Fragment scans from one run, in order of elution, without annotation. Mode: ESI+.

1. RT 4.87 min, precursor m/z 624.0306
622.0292 [999] / 558.0150 [42] / 540.0054 [127] / 477.9893 [60] / 475.9944 [31] / 455.9900 [37]

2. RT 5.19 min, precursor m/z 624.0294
624.0302 [31] / 622.0291 [999] / 558.0140 [49] / 541.0068 [32] / 540.0057 [172] / 477.9888 [58] / 475.9954 [37] / 455.9873 [44] / 393.9730 [50]

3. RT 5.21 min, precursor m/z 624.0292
622.0283 [999] / 558.0179 [45] / 540.0057 [140] / 477.9911 [58] / 475.9930 [38] / 393.9713 [43]

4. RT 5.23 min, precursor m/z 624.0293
622.0284 [999] / 558.0126 [49] / 540.0060 [154] / 477.9917 [77] / 475.9929 [38] / 455.9853 [44] / 413.9771 [34] / 393.9703 [54]

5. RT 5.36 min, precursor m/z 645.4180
642.0722 [101] / 609.7187 [87] / 598.8621 [83] / 581.7645 [81] / 528.8066 [87] / 498.0450 [90] / 494.9258 [76] / 483.1628 [106] / 465.1681 [85] / 438.8246 [104] /
421.0620 [76] / 420.9360 [106] / 416.9722 [74] / 416.7895 [87] / 404.2238 [110] / 395.1797 [90] / 376.9658 [101] / 366.1304 [92] / 336.9003 [76] / 330.9701 [90] /
327.9599 [78] / 325.2575 [90] / 325.2144 [104] / 324.2185 [532] / 323.2118 [999] / 313.0554 [99] / 306.3471 [154] / 267.1451 [97] / 262.9753 [97] / 251.8953 [90] /
243.1639 [74] / 229.8293 [85] / 227.1061 [99] / 162.1580 [115] / 158.0818 [87] / 94.0664 [81]

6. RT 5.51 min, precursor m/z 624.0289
622.0287 [999] / 558.0138 [49] / 540.0038 [142] / 477.9888 [52] / 475.9957 [35] / 455.9867 [34] / 393.9717 [39]

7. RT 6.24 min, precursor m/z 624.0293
622.0289 [999] / 558.0160 [38] / 541.0101 [35] / 540.0052 [105] / 477.9882 [42] / 475.9885 [35] / 393.9710 [32]

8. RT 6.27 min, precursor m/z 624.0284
622.0289 [999] / 558.0143 [38] / 541.0051 [31] / 540.0035 [132] / 477.9874 [49] / 475.9933 [37] / 415.9701 [33] / 393.9736 [39]

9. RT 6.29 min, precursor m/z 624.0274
622.0289 [999] / 558.0157 [53] / 540.0040 [160] / 477.9890 [66] / 475.9939 [45] / 455.9893 [40] / 415.9721 [30] / 393.9719 [53] / 331.9539 [31]

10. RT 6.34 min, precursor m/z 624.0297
622.0286 [999] / 558.0170 [48] / 540.0062 [108] / 477.9903 [34] / 475.9918 [30]

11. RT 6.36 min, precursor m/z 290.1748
277.0307 [109] / 262.1838 [227] / 256.1548 [106] / 248.1286 [109] / 235.2002 [121] / 235.1784 [106] / 234.2262 [220] / 234.1857 [999] / 233.1587 [143] / 232.8901 [114] /
206.1176 [493] / 205.7627 [104] / 205.1081 [106] / 202.1561 [119] / 200.0778 [121] / 192.1115 [133] / 184.1126 [106] / 178.1250 [709] / 177.0927 [111] / 162.0922 [135] /
159.0132 [104] / 150.0547 [535] / 149.1314 [106] / 136.1158 [109] / 135.1208 [194] / 133.1098 [102] / 122.0570 [215] / 120.0944 [109] / 119.0874 [104] / 112.9386 [104] /
111.9728 [102] / 111.0844 [123] / 109.1000 [111] / 107.0878 [111] / 104.9916 [102] / 94.0355 [102]

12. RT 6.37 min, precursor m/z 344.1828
344.1826 [999] / 341.1070 [97] / 324.2218 [65] / 312.1562 [90] / 302.1883 [115] / 299.1093 [72] / 283.9107 [62] / 263.0140 [67] / 262.9817 [80] / 255.2327 [92] /
237.9057 [80] / 233.1050 [102] / 229.1514 [112] / 224.9089 [117] / 219.1401 [127] / 192.1032 [135] / 172.9494 [122] / 121.0988 [127] / 105.0365 [127]

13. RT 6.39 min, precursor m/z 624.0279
624.0338 [38] / 622.0285 [999] / 558.0153 [45] / 541.0103 [31] / 540.0062 [123] / 477.9916 [60] / 475.9925 [40] / 455.9872 [33] / 393.9729 [46]

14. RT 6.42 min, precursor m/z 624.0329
622.0291 [999] / 558.0222 [35] / 540.0046 [167] / 477.9875 [38] / 475.9943 [32] / 413.9815 [43] / 393.9692 [32]

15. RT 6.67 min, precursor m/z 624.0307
624.0334 [31] / 622.0286 [999] / 558.0131 [53] / 540.0056 [144] / 477.9877 [61] / 475.9960 [33] / 455.9834 [33] / 393.9708 [32]

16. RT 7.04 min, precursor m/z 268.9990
251.1449 [93] / 195.1331 [89] / 184.8934 [73] / 170.9313 [64] / 161.0736 [75] / 109.0587 [66] / 106.0662 [106] / 105.0039 [128] / 98.9836 [999]

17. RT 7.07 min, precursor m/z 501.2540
501.2614 [999] / 498.9243 [53] / 456.8174 [52] / 443.3100 [48] / 441.2442 [58] / 400.3593 [61] / 395.2708 [71] / 371.8333 [68] / 370.1902 [73] / 367.9096 [52] /
362.8354 [82] / 361.1858 [56] / 361.1556 [68] / 302.8629 [55] / 291.1672 [48] / 285.1184 [52] / 262.9654 [66] / 254.9819 [55] / 223.0666 [118] / 222.9451 [81] /
218.1523 [76] / 208.9384 [68] / 192.1006 [47] / 188.9578 [73] / 188.0036 [71] / 186.9957 [199] / 184.8813 [79] / 177.1167 [92] / 177.0423 [77] / 172.9778 [76] /
165.1267 [79] / 160.0833 [60] / 152.0329 [50] / 141.0672 [61] / 104.9903 [121] / 88.1096 [52]

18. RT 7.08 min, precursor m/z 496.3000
478.3105 [82] / 414.9082 [90] / 368.1423 [160] / 367.1468 [154] / 355.8957 [80] / 351.2704 [97] / 339.8817 [86] / 325.1324 [84] / 307.1244 [162] / 289.1821 [95] /
279.8912 [86] / 264.9656 [78] / 262.9854 [82] / 260.8708 [74] / 248.9658 [74] / 221.1879 [76] / 220.1877 [86] / 220.0921 [84] / 219.1723 [247] / 219.0977 [193] /
205.1209 [74] / 202.0887 [97] / 201.0900 [999] / 199.1676 [101] / 186.9948 [90] / 163.1149 [136] / 160.0798 [78] / 159.0790 [535] / 150.0216 [86] / 149.0611 [101] /
142.0704 [95] / 141.0677 [380] / 131.0895 [134] / 108.9508 [84] / 104.9943 [90] / 56.9850 [82]

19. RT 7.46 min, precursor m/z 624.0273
624.0345 [46] / 622.0282 [999] / 558.0157 [55] / 540.0067 [156] / 477.9919 [70] / 415.9748 [34] / 289.9460 [36]

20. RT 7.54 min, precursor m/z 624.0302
622.0290 [999] / 558.0192 [43] / 540.0057 [119] / 477.9892 [42] / 475.9923 [39] / 393.9727 [41]

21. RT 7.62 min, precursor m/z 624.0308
624.0308 [30] / 622.0293 [999] / 558.0174 [49] / 540.0034 [141] / 477.9924 [83] / 393.9735 [38]

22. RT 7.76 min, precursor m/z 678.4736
664.4644 [353] / 663.5390 [170] / 663.4488 [449] / 662.4731 [90] / 608.4040 [362] / 607.3870 [674] / 552.3374 [264] / 551.3241 [999] / 497.2736 [155] / 496.2625 [338] /
495.2679 [988] / 441.2144 [85] / 439.2014 [113] / 404.8958 [90] / 393.0046 [90] / 366.8499 [87] / 324.8631 [90] / 317.2428 [102] / 311.2005 [81] / 292.2395 [81] /
291.2365 [150] / 279.1635 [94] / 268.9907 [135] / 254.9801 [83] / 247.9439 [107] / 247.2137 [163] / 240.9603 [102] / 239.1496 [81] / 219.1342 [94] / 214.9812 [94] /
187.0274 [131] / 177.1065 [155] / 165.0916 [102] / 131.0699 [83] / 110.9315 [85] / 67.0940 [87]

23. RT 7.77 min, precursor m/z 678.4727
678.4744 [88] / 664.4576 [202] / 663.4971 [246] / 663.4494 [617] / 662.4614 [85] / 609.3901 [111] / 608.3933 [333] / 607.4388 [145] / 607.3878 [999] / 553.3267 [88] /
552.3261 [242] / 551.3257 [583] / 496.4087 [83] / 496.2685 [222] / 495.2665 [760] / 439.2034 [214] / 429.7823 [82] / 383.1359 [82] / 346.9973 [87] / 335.2671 [90] /
334.8448 [77] / 327.0745 [85] / 322.9591 [80] / 292.2401 [104] / 290.9463 [80] / 280.9698 [111] / 269.0010 [232] / 266.8906 [78] / 255.1596 [87] / 251.0438 [77] /
247.0022 [96] / 191.0985 [77] / 173.0017 [82] / 165.0856 [87] / 133.0853 [77] / 122.0736 [78]

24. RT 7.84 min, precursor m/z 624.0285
624.0332 [30] / 622.0281 [999] / 558.0199 [49] / 540.0066 [159] / 477.9865 [47] / 475.9893 [50] / 393.9714 [60] / 351.9576 [31]

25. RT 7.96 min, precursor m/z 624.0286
624.0311 [43] / 622.0298 [999] / 558.0129 [64] / 541.0076 [31] / 540.0087 [155] / 477.9865 [54] / 475.9930 [34] / 393.9716 [53] / 289.9402 [31]

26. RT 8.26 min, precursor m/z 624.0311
622.0300 [999] / 558.0172 [31] / 541.0116 [31] / 540.0105 [130] / 477.9909 [77] / 455.9916 [38] / 393.9710 [34]

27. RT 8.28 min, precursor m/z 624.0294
622.0293 [999] / 558.0200 [30] / 540.0035 [150] / 477.9884 [66] / 455.9892 [38] / 415.9705 [45] / 351.9682 [34]

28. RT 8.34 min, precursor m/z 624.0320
622.0294 [999] / 558.0136 [49] / 541.0106 [47] / 540.0089 [147] / 477.9901 [83] / 455.9950 [31] / 413.9803 [44] / 393.9795 [40] / 351.9598 [31] / 289.9506 [36] /
270.0066 [37]

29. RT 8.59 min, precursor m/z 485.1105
485.1157 [999] / 358.0819 [108] / 357.0677 [100] / 302.0642 [185] / 301.0639 [199] / 300.0599 [191] / 299.0592 [156] / 289.0267 [108] / 287.0288 [100] / 283.0504 [124] /
282.0537 [160] / 281.0466 [211] / 265.0142 [116] / 254.9840 [128] / 227.7841 [102] / 226.0540 [183] / 225.0628 [191] / 225.0426 [209] / 224.0582 [177] / 223.0688 [144] /
210.0378 [169] / 209.0309 [215] / 200.9875 [98] / 191.0009 [116] / 187.0015 [191] / 172.9966 [98] / 161.0434 [106] / 149.0455 [166] / 145.1037 [102] / 139.1301 [104] /
134.0039 [110] / 129.9876 [96] / 127.0368 [112] / 114.8849 [106] / 104.9935 [112] / 102.0841 [124]

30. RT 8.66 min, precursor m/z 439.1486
398.1707 [64] / 392.1584 [85] / 378.2302 [67] / 375.1501 [83] / 361.3149 [48] / 361.2280 [64] / 359.1443 [233] / 358.9677 [39] / 358.1509 [123] / 357.8421 [44] /
357.7142 [39] / 357.1474 [999] / 357.0188 [56] / 355.7275 [46] / 314.8213 [50] / 253.8912 [56] / 227.2085 [175] / 227.1096 [75] / 207.0173 [66] / 192.1422 [48] /
172.1140 [83] / 149.0201 [93]

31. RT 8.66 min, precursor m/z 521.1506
519.1082 [76] / 518.3609 [62] / 475.3847 [60] / 439.1546 [85] / 437.2483 [56] / 397.1436 [66] / 381.8470 [62] / 375.1837 [49] / 371.8033 [83] / 370.9756 [76] /
359.1520 [58] / 358.3765 [58] / 358.1436 [382] / 357.9625 [52] / 357.2518 [56] / 357.1512 [999] / 325.9974 [70] / 308.9077 [58] / 286.0363 [49] / 285.9286 [45] /
282.2753 [81] / 278.9543 [50] / 271.0862 [78] / 262.9791 [89] / 262.8663 [64] / 227.2085 [74] / 226.9838 [64] / 222.9811 [56] / 213.0896 [93] / 212.1646 [64] /
190.0339 [83] / 189.0046 [54] / 184.8921 [320] / 182.8928 [72] / 178.1691 [74] / 117.9878 [80]

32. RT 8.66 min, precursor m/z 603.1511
561.3106 [106] / 525.8990 [106] / 523.2165 [78] / 521.1544 [86] / 519.2623 [76] / 519.0286 [91] / 497.2698 [112] / 481.1336 [86] / 463.1086 [112] / 440.1455 [104] /
439.1443 [149] / 438.9547 [78] / 375.1344 [86] / 369.9804 [86] / 362.0259 [80] / 360.8577 [112] / 358.1518 [229] / 357.1496 [999] / 348.8914 [82] / 342.8730 [73] /
292.8904 [84] / 279.9482 [93] / 269.9612 [95] / 266.8893 [88] / 246.9559 [84] / 244.9479 [91] / 236.7422 [73] / 230.9616 [130] / 228.9895 [114] / 201.7892 [78] /
185.0181 [86] / 184.8907 [235] / 129.9924 [76] / 118.9727 [112] / 109.1503 [84] / 104.9941 [97]

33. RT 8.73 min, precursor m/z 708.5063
708.5071 [61] / 665.4752 [89] / 665.4392 [72] / 664.4517 [442] / 663.6475 [51] / 663.4543 [821] / 609.3987 [185] / 608.3985 [259] / 607.3898 [881] / 555.7834 [55] /
553.3415 [106] / 552.3243 [419] / 551.5070 [58] / 551.3265 [777] / 519.0397 [51] / 497.2758 [67] / 496.2695 [211] / 495.2653 [999] / 494.1746 [52] / 465.3016 [52] /
464.1314 [52] / 454.6740 [65] / 441.2027 [52] / 440.9271 [54] / 440.2152 [69] / 439.2068 [247] / 383.1336 [66] / 373.1154 [63] / 358.1541 [78] / 357.1450 [117] /
268.9926 [61] / 232.9056 [55] / 228.9847 [106] / 214.9745 [60] / 186.9970 [83] / 185.8926 [51]

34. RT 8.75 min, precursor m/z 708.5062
665.4702 [49] / 664.6472 [39] / 664.4593 [235] / 663.5943 [50] / 663.4568 [542] / 609.4014 [90] / 608.3965 [348] / 607.3884 [779] / 553.5355 [50] / 553.3287 [77] /
552.4108 [38] / 552.3312 [273] / 551.5082 [54] / 551.3286 [766] / 498.2722 [55] / 497.2719 [42] / 496.2710 [294] / 495.8963 [38] / 495.2687 [999] / 479.4727 [41] /
440.2114 [86] / 439.2046 [112] / 420.9811 [43] / 403.9005 [41] / 383.1400 [48] / 363.1722 [90] / 357.1459 [73] / 327.0758 [37] / 309.8763 [38] / 307.1171 [45] /
275.7187 [38] / 264.9107 [42] / 244.9483 [42] / 228.9837 [38] / 187.0014 [55] / 133.0916 [55]

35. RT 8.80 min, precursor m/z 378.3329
378.3339 [999] / 363.1842 [84] / 352.8751 [60] / 336.0436 [55] / 325.1464 [109] / 321.2324 [53] / 321.1112 [78] / 295.0210 [60] / 221.1585 [91] / 217.0759 [58] /
189.0646 [113] / 156.0111 [71] / 146.8649 [93] / 130.9872 [89] / 104.9898 [133]

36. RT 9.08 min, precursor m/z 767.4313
728.4004 [237] / 696.0539 [129] / 692.2137 [114] / 688.4476 [103] / 687.4257 [106] / 686.4391 [619] / 685.5419 [106] / 685.4349 [999] / 682.3818 [124] / 613.8956 [114] /
574.8985 [103] / 572.6503 [124] / 569.9411 [114] / 533.0687 [108] / 495.2762 [116] / 431.8882 [106] / 416.9608 [119] / 403.9727 [101] / 400.9648 [119] / 371.8683 [116] /
367.1210 [106] / 355.2287 [119] / 321.9778 [126] / 304.9693 [103] / 293.9905 [108] / 269.0023 [261] / 254.9832 [126] / 228.9927 [142] / 209.1255 [116] / 197.9937 [116] /
188.9744 [111] / 187.9998 [108] / 187.0032 [119] / 171.1058 [106] / 104.9918 [116] / 102.1304 [111]

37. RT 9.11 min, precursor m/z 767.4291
687.4503 [246] / 686.4344 [562] / 686.2272 [97] / 685.6862 [97] / 685.4323 [999] / 640.9313 [82] / 634.8499 [93] / 621.0070 [97] / 619.9124 [95] / 601.0853 [86] /
546.1789 [84] / 522.8579 [109] / 521.2768 [86] / 518.2032 [80] / 478.9646 [89] / 453.1626 [84] / 450.0398 [86] / 439.1428 [93] / 382.8001 [84] / 371.9495 [80] /
354.9258 [84] / 333.9989 [117] / 331.0039 [115] / 272.0139 [120] / 271.0015 [126] / 269.0030 [166] / 266.8958 [97] / 256.9775 [89] / 254.9922 [95] / 228.9887 [102] /
172.9893 [113] / 109.0632 [97] / 104.9941 [86] / 102.1294 [93] / 101.0962 [89] / 89.8978 [84]

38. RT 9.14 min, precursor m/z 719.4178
719.4235 [999] / 684.2385 [44] / 649.8624 [40] / 598.8884 [38] / 557.0228 [36] / 551.3353 [41] / 533.2302 [36] / 532.2480 [46] / 511.8131 [41] / 502.2625 [38] /
476.1789 [43] / 475.1987 [71] / 474.1999 [106] / 445.9192 [38] / 441.2458 [44] / 397.2352 [37] / 392.9920 [41] / 390.8826 [36] / 372.8470 [38] / 371.1565 [52] /
370.2065 [37] / 341.2992 [38] / 326.1435 [35] / 322.9567 [50] / 307.1387 [47] / 293.9944 [41] / 269.0024 [42] / 254.9741 [68] / 253.9802 [37] / 240.9703 [47] /
228.9835 [140] / 227.1998 [39] / 189.1712 [36] / 187.0017 [57] / 172.9814 [37] / 134.9982 [38]

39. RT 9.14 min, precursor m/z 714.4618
711.4689 [94] / 666.4455 [186] / 665.4571 [101] / 609.3890 [175] / 585.3167 [112] / 554.3431 [151] / 551.7556 [85] / 530.2737 [133] / 529.2572 [197] / 496.2798 [96] /
475.1989 [110] / 474.1964 [352] / 473.2867 [87] / 473.1917 [999] / 461.2708 [99] / 456.1898 [99] / 455.5020 [117] / 455.1851 [159] / 430.8894 [90] / 364.2108 [142] /
363.1927 [233] / 344.8165 [90] / 326.1456 [209] / 325.1444 [321] / 308.1676 [92] / 308.1340 [280] / 307.1313 [795] / 268.9993 [94] / 268.0567 [87] / 266.8925 [101] /
219.1802 [173] / 212.0055 [87] / 208.1148 [94] / 159.0778 [490] / 159.0137 [92] / 93.0703 [94]

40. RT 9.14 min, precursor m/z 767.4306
737.9337 [136] / 687.4379 [437] / 686.4459 [896] / 686.3519 [158] / 685.4343 [999] / 681.5052 [142] / 537.1910 [194] / 524.2409 [139] / 446.8897 [158] / 433.0095 [155] /
428.8486 [129] / 416.8923 [129] / 411.7439 [133] / 384.9310 [149] / 381.2880 [149] / 369.0023 [126] / 362.9008 [129] / 346.9763 [158] / 336.9781 [129] / 335.9859 [126] /
304.9853 [136] / 282.0886 [129] / 250.9691 [175] / 228.9927 [165] / 226.8882 [123] / 204.9285 [139] / 177.1065 [142] / 156.9916 [171] / 133.0850 [152] / 129.9934 [152] /
128.9584 [142] / 127.1537 [181] / 108.0872 [171] / 103.1257 [136] / 102.1265 [217] / 101.0662 [168]

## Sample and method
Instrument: impact
Preparation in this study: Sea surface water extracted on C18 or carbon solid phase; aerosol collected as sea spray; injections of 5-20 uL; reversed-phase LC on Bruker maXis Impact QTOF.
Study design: Marine sea surface water and sea spray aerosol samples were collected over a period of weeks in a mesocosm-type study (CAICE). Surface water was extracted on C18 or carbon (CARB) solid-phase filters and compared with aerosol samples by LC-MS.
Material: sea surface water
Method: injection 20 uL
Extract: carbon solid-phase filter
Study: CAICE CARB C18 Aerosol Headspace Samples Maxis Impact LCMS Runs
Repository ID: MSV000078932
